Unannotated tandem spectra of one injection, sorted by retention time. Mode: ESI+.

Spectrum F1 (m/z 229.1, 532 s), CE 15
(71.0 | 49.0) (85.0 | 60.9) (143.1 | 100.0) (143.1 | 44.9) (146.9 | 61.2) (148.9 | 30.6) (155.6 | 30.6) (162.7 | 30.6)
(186.1 | 57.1)

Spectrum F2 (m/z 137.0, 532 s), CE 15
(72.4 | 25.5) (94.1 | 100.0) (97.0 | 35.3) (100.0 | 15.7) (122.1 | 18.6)

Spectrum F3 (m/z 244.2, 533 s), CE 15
(84.1 | 39.1) (86.0 | 16.1) (97.1 | 31.0) (100.1 | 25.3) (103.0 | 65.5) (106.1 | 58.6) (122.5 | 44.8) (153.0 | 23.0)
(154.1 | 24.1) (157.0 | 39.1) (158.1 | 49.4) (162.1 | 56.3) (169.0 | 28.7) (171.1 | 44.8) (202.2 | 90.8) (207.6 | 47.1)
(216.1 | 20.7) (238.5 | 100.0)

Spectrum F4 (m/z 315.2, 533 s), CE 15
(53.0 | 7.0) (112.4 | 15.8) (153.0 | 11.4) (156.9 | 7.8) (157.9 | 9.1) (170.9 | 9.4) (186.9 | 8.5) (192.9 | 6.4)
(193.0 | 7.0) (209.1 | 10.8) (218.9 | 8.8) (229.9 | 8.2) (249.1 | 9.4) (257.2 | 6.7) (277.1 | 13.5) (297.5 | 14.0)
(299.1 | 10.5) (315.2 | 100.0)

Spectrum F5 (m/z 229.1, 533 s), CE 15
(65.9 | 100.0) (117.1 | 40.6) (118.3 | 30.0) (130.9 | 20.3) (132.9 | 79.7) (144.1 | 23.2) (146.9 | 24.6) (153.1 | 40.6)
(155.1 | 29.0) (158.1 | 36.2) (175.0 | 66.7) (185.1 | 40.6) (213.1 | 28.9) (214.1 | 37.7) (229.1 | 59.4)

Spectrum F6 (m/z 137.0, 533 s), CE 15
(55.9 | 7.0) (92.0 | 21.8) (92.2 | 46.8) (92.4 | 100.0) (99.0 | 13.5) (137.1 | 6.1)

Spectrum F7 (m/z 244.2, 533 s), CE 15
(111.1 | 53.2) (114.9 | 41.4) (116.9 | 28.1) (172.1 | 66.5) (176.4 | 22.2) (204.0 | 32.5) (215.6 | 99.0) (219.1 | 45.8)
(229.2 | 50.2) (244.2 | 100.0) (244.2 | 56.9)

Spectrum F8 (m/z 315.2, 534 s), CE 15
(85.0 | 15.2) (99.8 | 4.3) (117.0 | 4.0) (159.1 | 8.2) (160.9 | 6.6) (167.1 | 12.5) (179.9 | 4.3) (198.0 | 10.1)
(198.7 | 6.6) (215.9 | 9.6) (218.1 | 12.2) (222.6 | 11.4) (255.2 | 6.9) (256.6 | 18.3) (257.1 | 20.5) (257.2 | 7.7)
(277.1 | 5.3) (315.2 | 100.0)

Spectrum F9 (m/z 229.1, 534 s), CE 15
(128.9 | 20.2) (130.9 | 25.2) (149.9 | 100.0) (158.1 | 54.5) (169.1 | 18.2) (171.3 | 23.2) (172.9 | 22.2) (197.1 | 15.1)
(201.0 | 92.9) (215.1 | 23.2)

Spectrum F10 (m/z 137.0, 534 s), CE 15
(72.1 | 28.6) (77.5 | 35.7) (78.3 | 20.8) (84.8 | 36.3) (87.8 | 8.9) (95.0 | 53.0) (110.6 | 14.3) (110.7 | 15.5)
(117.6 | 10.1) (119.6 | 59.5) (122.7 | 22.0) (124.8 | 100.0)

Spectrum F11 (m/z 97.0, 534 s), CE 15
(58.4 | 100.0) (91.0 | 87.7)

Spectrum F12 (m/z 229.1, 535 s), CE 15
(70.7 | 42.3) (86.0 | 75.6) (100.9 | 25.2) (105.0 | 33.3) (127.8 | 25.6) (128.6 | 19.2) (130.9 | 93.6) (134.1 | 19.2)
(152.4 | 100.0) (155.9 | 17.9) (157.1 | 73.1) (159.1 | 35.7) (170.1 | 37.2) (185.1 | 21.8) (204.9 | 30.8) (218.0 | 35.9)

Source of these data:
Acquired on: Waters SYNAPT G2-S
